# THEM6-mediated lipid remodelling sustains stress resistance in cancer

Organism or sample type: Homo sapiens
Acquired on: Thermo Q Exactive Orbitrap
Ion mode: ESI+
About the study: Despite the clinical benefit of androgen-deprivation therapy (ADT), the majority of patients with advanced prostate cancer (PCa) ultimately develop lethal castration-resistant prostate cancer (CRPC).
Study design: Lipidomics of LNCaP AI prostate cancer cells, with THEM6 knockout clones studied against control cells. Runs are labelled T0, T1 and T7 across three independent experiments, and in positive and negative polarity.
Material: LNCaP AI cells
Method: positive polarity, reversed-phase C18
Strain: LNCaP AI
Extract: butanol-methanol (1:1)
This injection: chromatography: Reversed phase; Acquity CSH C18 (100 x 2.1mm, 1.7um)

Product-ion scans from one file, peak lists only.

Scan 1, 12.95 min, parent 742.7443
peak_mz	Abundance [%]
143.0123	9
149.8747	8
196.9028	7
223.7701	8
317.0274	10
426.8286	10
510.7688	52
528.7763	100
546.7881	80
639.2191	8

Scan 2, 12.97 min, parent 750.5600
peak_mz	Abundance [%]
88.1121	100

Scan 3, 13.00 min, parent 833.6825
peak_mz	Abundance [%]
167.0703	100
197.2036	19
381.2755	17
561.1559	17
833.6733	27

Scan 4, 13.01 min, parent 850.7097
peak_mz	Abundance [%]
81.0698	71
102.6129	38
117.8667	43
167.0704	100
392.6114	49
407.5138	42

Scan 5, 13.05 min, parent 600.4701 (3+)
peak_mz	Abundance [%]
133.0859	23
164.9307	5
177.1117	12
386.8380	38
404.8476	100
415.2549	40
600.4695	7

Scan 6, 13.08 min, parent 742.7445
peak_mz	Abundance [%]
170.9842	7
286.8952	8
306.8740	9
350.8230	7
353.0643	7
366.4357	8
510.7673	41
528.7803	100
546.7900	68
655.5699	8

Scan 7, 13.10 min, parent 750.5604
peak_mz	Abundance [%]
88.1121	100

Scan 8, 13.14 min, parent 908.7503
peak_mz	Abundance [%]
70.9987	76
204.2533	83
504.4893	88
886.7533	100

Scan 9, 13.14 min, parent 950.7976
peak_mz	Abundance [%]
88.1122	100
180.8166	4
211.9622	5
377.3032	4
428.1605	4
499.9877	5

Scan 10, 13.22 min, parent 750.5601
peak_mz	Abundance [%]
88.1122	100

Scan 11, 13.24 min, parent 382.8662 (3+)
peak_mz	Abundance [%]
142.9483	9
164.9301	70
244.8972	6
262.9067	14
266.8784	47
284.8889	100
364.8555	6

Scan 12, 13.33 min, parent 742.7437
peak_mz	Abundance [%]
111.0991	12
149.0103	10
181.1839	10
181.2153	13
323.8785	12
426.8296	18
510.7669	49
528.7746	100
544.9863	11
546.7871	92

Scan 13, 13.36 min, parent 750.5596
peak_mz	Abundance [%]
88.1121	100

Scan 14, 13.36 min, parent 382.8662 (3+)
peak_mz	Abundance [%]
142.9481	9
164.9301	60
244.8961	6
262.9068	17
266.8784	39
284.8889	100
346.8439	4

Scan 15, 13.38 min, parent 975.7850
peak_mz	Abundance [%]
175.0375	6
259.8029	7
362.8697	7
937.8071	7
975.7847	100

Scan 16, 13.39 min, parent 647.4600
peak_mz	Abundance [%]
53.9923	2
93.0576	2
127.9483	2
441.2918	5
458.3713	3
470.8382	2
647.4592	100

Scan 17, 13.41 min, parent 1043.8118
peak_mz	Abundance [%]
85.9734	4
266.8809	5
303.6711	4
418.0992	5
1043.8101	100

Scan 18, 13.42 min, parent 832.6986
peak_mz	Abundance [%]
88.9748	19
127.8589	20
166.0863	100
206.1181	44
477.2082	22
571.5690	24
590.3315	24

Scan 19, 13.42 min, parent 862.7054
peak_mz	Abundance [%]
88.1123	100
95.0462	11
100.0079	10
138.9096	10
179.8535	12
196.0973	98
303.0943	12
773.9205	13
862.7009	53

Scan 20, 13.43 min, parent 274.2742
peak_mz	Abundance [%]
82.8912	1
88.0757	1
237.8172	1
256.2623	1
274.2740	100

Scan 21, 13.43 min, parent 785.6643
peak_mz	Abundance [%]
59.0496	13
102.1273	14
269.8348	10
411.4328	12
785.6583	100

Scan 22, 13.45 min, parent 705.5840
peak_mz	Abundance [%]
58.4106	1
81.8213	2
91.3748	5
97.4323	1
97.6086	1
355.9196	2
482.6668	1
705.5828	100

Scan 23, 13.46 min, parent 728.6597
peak_mz	Abundance [%]
97.0421	80
121.9366	91
148.8225	100
264.2152	81
265.0921	77
298.6846	80
448.0085	93
532.0323	78
568.7173	86
661.5771	98

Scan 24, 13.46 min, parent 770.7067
peak_mz	Abundance [%]
88.1122	100

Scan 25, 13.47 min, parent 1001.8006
peak_mz	Abundance [%]
72.7882	3
76.1368	3
95.4040	3
96.7753	3
101.3885	4
127.3672	4
141.9680	4
332.6582	4
1001.8013	100

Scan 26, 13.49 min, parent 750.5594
peak_mz	Abundance [%]
88.1122	100

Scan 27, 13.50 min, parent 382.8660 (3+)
peak_mz	Abundance [%]
142.9482	8
164.9301	65
244.8967	6
262.9068	19
266.8784	42
284.8889	100
364.8552	5

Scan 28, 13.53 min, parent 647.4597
peak_mz	Abundance [%]
50.0164	2
425.0666	3
441.2901	5
551.3964	3
647.4584	100

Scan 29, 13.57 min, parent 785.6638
peak_mz	Abundance [%]
102.1278	38
198.0827	9
676.2250	11
785.6686	100

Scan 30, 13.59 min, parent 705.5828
peak_mz	Abundance [%]
51.9286	7
120.9083	7
225.9183	8
446.7928	7
705.5836	100

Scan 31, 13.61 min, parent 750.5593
peak_mz	Abundance [%]
88.1122	100

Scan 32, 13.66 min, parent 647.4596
peak_mz	Abundance [%]
140.9614	2
334.9021	3
395.3039	3
441.2921	4
647.4590	100

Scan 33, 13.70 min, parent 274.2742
peak_mz	Abundance [%]
91.3757	2
274.2742	100

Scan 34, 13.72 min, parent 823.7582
peak_mz	Abundance [%]
97.8661	71
104.0228	81
136.9510	85
346.8354	100
409.0855	97

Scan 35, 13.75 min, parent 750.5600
peak_mz	Abundance [%]
88.1122	100

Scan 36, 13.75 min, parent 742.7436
peak_mz	Abundance [%]
74.0714	9
199.8466	9
293.3672	9
417.3378	9
426.8287	17
439.7754	9
454.2951	9
510.7661	15
528.7773	100
546.7856	77

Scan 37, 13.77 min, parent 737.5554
peak_mz	Abundance [%]
53.0346	3
187.1634	4
341.6839	5
348.8483	4
737.5550	100

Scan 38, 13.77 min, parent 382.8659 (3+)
peak_mz	Abundance [%]
142.9480	9
164.9301	69
244.8963	7
262.9069	18
266.8783	47
284.8889	100
346.8442	5
364.8550	7

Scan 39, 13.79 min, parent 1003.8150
peak_mz	Abundance [%]
128.0691	3
300.8217	3
323.6633	3
730.3814	3
779.0477	3
789.3608	3
940.7923	4
1003.8159	100

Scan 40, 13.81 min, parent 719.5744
peak_mz	Abundance [%]
59.0499	6
85.9003	7
98.1261	7
351.2299	72
534.1130	7
719.5734	100

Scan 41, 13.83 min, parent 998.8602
peak_mz	Abundance [%]
108.9612	11
150.0813	13
180.1011	12
313.2734	100
396.1347	14
463.1275	12
463.5504	14
537.5237	60
746.9596	14
760.7573	12

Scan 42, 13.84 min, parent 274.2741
peak_mz	Abundance [%]
88.0759	1
241.2486	1
242.7269	1
256.2624	1
274.2740	100

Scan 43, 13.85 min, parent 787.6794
peak_mz	Abundance [%]
102.0971	7
356.1793	7
412.6790	9
519.6944	9
787.6772	100

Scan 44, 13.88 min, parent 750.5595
peak_mz	Abundance [%]
88.1122	100

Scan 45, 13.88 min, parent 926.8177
peak_mz	Abundance [%]
81.6582	82
112.1752	76
121.3815	81
138.9265	84
296.4391	93
304.5907	100

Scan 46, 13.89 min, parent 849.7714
peak_mz	Abundance [%]
59.0608	100
73.9734	43
188.1657	54
219.9046	48
577.5051	86

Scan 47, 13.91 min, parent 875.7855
peak_mz	Abundance [%]
79.9491	74
230.9707	86
363.9543	88
603.5198	100
631.3349	83

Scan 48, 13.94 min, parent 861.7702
peak_mz	Abundance [%]
73.0409	51
102.9184	66
562.4883	100
602.5140	68
604.1019	67
615.3248	72
677.4126	78

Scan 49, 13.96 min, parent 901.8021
peak_mz	Abundance [%]
137.1758	75
158.8593	89
253.2566	80
327.3132	92
336.8709	93
551.6287	96
826.7103	100

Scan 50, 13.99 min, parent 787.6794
peak_mz	Abundance [%]
145.9481	11
184.0741	24
214.9193	12
219.2120	13
233.0182	13
290.3082	11
356.8229	12
453.8658	14
675.3309	13
787.6791	100

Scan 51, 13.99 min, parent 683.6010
peak_mz	Abundance [%]
52.9004	9
55.0182	24
89.0055	24
115.0219	21
121.9387	10
143.0165	100
172.9205	11
205.1083	10
291.3500	12
496.2121	12

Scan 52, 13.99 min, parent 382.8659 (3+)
peak_mz	Abundance [%]
142.9483	8
164.9300	65
244.8960	6
262.9068	17
266.8782	43
284.8887	100
364.8536	6

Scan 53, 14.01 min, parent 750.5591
peak_mz	Abundance [%]
88.1122	100

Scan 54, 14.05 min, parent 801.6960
peak_mz	Abundance [%]
56.9916	8
427.6926	13
545.4460	14
745.1000	12
801.6952	100

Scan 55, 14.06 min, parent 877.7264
peak_mz	Abundance [%]
62.8502	4
69.9157	3
91.5475	3
145.6003	4
345.5715	4
595.4754	4
877.7263	100

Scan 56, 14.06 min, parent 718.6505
peak_mz	Abundance [%]
62.0833	78
81.9143	82
151.9032	83
241.9755	85
270.8078	97
279.1133	92
327.2485	85
375.8055	100

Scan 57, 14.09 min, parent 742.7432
peak_mz	Abundance [%]
169.0278	9
377.6652	10
510.7645	57
528.7783	100
546.7913	94
621.7903	11

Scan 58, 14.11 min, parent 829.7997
peak_mz	Abundance [%]
95.0856	5
225.2205	5
523.4724	38
570.5476	100

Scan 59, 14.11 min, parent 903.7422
peak_mz	Abundance [%]
109.9147	4
122.8906	4
621.4886	5
625.7123	5
862.6229	5
903.7454	100

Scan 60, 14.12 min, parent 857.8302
peak_mz	Abundance [%]
164.8669	80
170.9642	100
234.7338	92
344.0606	78
853.2046	78

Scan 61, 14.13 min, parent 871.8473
peak_mz	Abundance [%]
87.9859	93
94.9869	83
175.8085	83
175.9345	81
262.1443	100
311.1589	88
464.1675	99

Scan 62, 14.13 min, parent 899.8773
peak_mz	Abundance [%]
88.1122	100

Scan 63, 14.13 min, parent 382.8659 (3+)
peak_mz	Abundance [%]
142.9480	9
164.9301	63
244.8967	7
262.9071	17
266.8783	46
284.8889	100
364.8549	5

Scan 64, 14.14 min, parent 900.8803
peak_mz	Abundance [%]
88.1122	100
89.1155	5

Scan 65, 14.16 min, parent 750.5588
peak_mz	Abundance [%]
88.1122	100
732.7534	14

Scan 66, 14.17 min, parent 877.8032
peak_mz	Abundance [%]
107.0687	25
222.7417	24
326.9140	30
513.7141	25
576.5087	37
577.5100	100
578.5137	45
606.5397	31
628.6760	29
745.8129	28

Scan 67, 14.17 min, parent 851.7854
peak_mz	Abundance [%]
368.6755	13
425.7427	14
550.4872	29
551.4956	100
552.4957	56
557.6893	13
578.5194	18
579.5233	21
605.5436	22
795.4229	17

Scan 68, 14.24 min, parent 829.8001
peak_mz	Abundance [%]
100.8806	8
135.1554	8
154.0842	8
188.1662	9
523.4706	43
570.5491	100
615.8255	11
646.2896	11

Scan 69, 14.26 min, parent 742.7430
peak_mz	Abundance [%]
196.9337	8
229.8129	8
358.0028	9
367.6660	9
373.0153	8
426.8290	9
510.7659	34
528.7780	100
546.7886	75
729.6667	8

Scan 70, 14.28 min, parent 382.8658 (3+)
peak_mz	Abundance [%]
142.9482	9
164.9301	67
244.8967	6
262.9067	18
266.8784	46
284.8889	100
364.8552	5

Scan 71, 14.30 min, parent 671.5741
peak_mz	Abundance [%]
127.0420	2
303.2292	49
317.6924	3
338.0634	3
392.7227	3
431.4886	3
671.5742	100

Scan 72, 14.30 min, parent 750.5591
peak_mz	Abundance [%]
88.1122	100

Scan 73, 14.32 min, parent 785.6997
peak_mz	Abundance [%]
58.9447	6
103.0172	7
706.6950	8
785.7001	100

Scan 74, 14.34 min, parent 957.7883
peak_mz	Abundance [%]
74.0967	12
176.9128	7
179.8287	7
241.1033	8
270.2302	8
315.2018	8
529.9097	8
646.6239	8
894.0035	9
957.7894	100

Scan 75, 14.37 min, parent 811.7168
peak_mz	Abundance [%]
78.9701	7
109.1020	10
110.0394	6
369.1846	7
537.4885	55
538.4888	99
551.5014	16
552.5056	54
566.5234	11
811.7118	100

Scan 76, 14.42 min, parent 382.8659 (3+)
peak_mz	Abundance [%]
142.9481	11
164.9301	73
244.8960	7
262.9069	19
266.8784	46
284.8889	100
364.8547	6

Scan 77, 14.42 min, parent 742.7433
peak_mz	Abundance [%]
86.0755	6
283.0920	7
426.8264	7
510.7654	45
528.7792	100
546.7850	62
587.1168	6

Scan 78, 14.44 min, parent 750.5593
peak_mz	Abundance [%]
88.1123	100

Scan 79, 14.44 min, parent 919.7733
peak_mz	Abundance [%]
91.3748	42
94.6288	9
128.4965	9
145.4383	10
204.3115	9
919.7659	100

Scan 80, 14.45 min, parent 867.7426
peak_mz	Abundance [%]
275.9770	6
449.9074	6
538.4431	5
611.3790	6
637.6876	5
867.7417	100

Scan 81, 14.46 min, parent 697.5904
peak_mz	Abundance [%]
101.0502	15
198.1355	14
240.9107	14
268.1428	15
329.2454	67
341.2092	15
697.5852	100

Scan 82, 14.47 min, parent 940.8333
peak_mz	Abundance [%]
450.4734	27
603.5334	35
641.5474	100
687.4760	23

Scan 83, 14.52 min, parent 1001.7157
peak_mz	Abundance [%]
124.9379	5
142.9482	100
324.2797	5
508.4790	4
513.9787	4
553.5018	5
805.7130	5
881.7559	40

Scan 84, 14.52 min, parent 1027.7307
peak_mz	Abundance [%]
94.9637	5
123.0743	4
124.9378	4
142.9481	100
338.3190	6
625.5135	7
907.7706	37

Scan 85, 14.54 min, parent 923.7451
peak_mz	Abundance [%]
88.1123	100
141.1569	39
174.0904	39
204.2065	40
355.8944	48
420.4178	51
584.9673	50
736.9152	66
923.7400	68

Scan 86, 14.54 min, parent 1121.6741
peak_mz	Abundance [%]
162.0217	7
164.9301	100
178.9916	8
244.8964	37
262.9073	84
381.9992	9
396.3647	7
881.7573	10

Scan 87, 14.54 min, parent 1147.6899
peak_mz	Abundance [%]
126.1157	9
145.9971	8
149.9752	10
164.9301	100
244.8960	36
256.2538	8
262.9077	95
399.6562	10
644.7090	9
907.7578	19

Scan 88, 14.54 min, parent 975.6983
peak_mz	Abundance [%]
88.1121	65
89.1157	8
117.9614	6
142.9482	100
718.8932	7
855.7409	13

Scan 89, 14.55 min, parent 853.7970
peak_mz	Abundance [%]
96.9474	11
259.9873	11
551.4965	19
552.5028	36
553.5107	67
554.5112	54
578.5203	55
579.5267	100
580.5275	92
686.5984	11

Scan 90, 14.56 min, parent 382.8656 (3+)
peak_mz	Abundance [%]
142.9482	9
164.9301	72
244.8962	7
262.9067	19
266.8784	46
284.8890	100
346.8444	5
364.8545	6

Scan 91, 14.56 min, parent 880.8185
peak_mz	Abundance [%]
82.0948	23
240.2179	30
533.0086	25
577.5169	28
579.5261	100
580.5269	98
581.5337	32
599.4977	90
625.5215	35
818.3519	29

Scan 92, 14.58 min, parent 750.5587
peak_mz	Abundance [%]
88.1121	100

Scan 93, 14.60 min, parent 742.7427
peak_mz	Abundance [%]
59.0495	11
197.9548	8
202.1738	8
216.1173	8
386.0453	10
510.7675	45
528.7792	100
546.7905	70

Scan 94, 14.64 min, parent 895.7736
peak_mz	Abundance [%]
83.9913	6
192.9597	7
248.1502	8
305.1980	7
427.0019	8
469.5042	7
588.7581	8
895.7760	100

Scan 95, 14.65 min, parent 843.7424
peak_mz	Abundance [%]
112.8465	9
122.9837	10
377.1047	11
577.5939	11
617.9480	11
668.7654	14
828.9072	12
843.7370	100

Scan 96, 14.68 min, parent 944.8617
peak_mz	Abundance [%]
80.9399	76
97.8829	87
181.0508	100
234.9923	80
283.7903	79
292.0419	76
546.3630	81
567.9736	82
581.4072	85
792.9019	97

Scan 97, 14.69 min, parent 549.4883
peak_mz	Abundance [%]
57.0703	12
62.0622	11
71.0856	12
97.1013	11
109.1006	15
119.1031	10
135.1173	17
549.4924	100

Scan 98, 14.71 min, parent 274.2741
peak_mz	Abundance [%]
91.3664	4
204.2199	1
256.2648	1
274.2743	100

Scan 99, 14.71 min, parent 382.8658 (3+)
peak_mz	Abundance [%]
142.9482	9
164.9301	65
244.8963	6
262.9070	20
266.8785	40
284.8890	100
364.8551	6

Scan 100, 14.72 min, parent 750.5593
peak_mz	Abundance [%]
88.1122	100
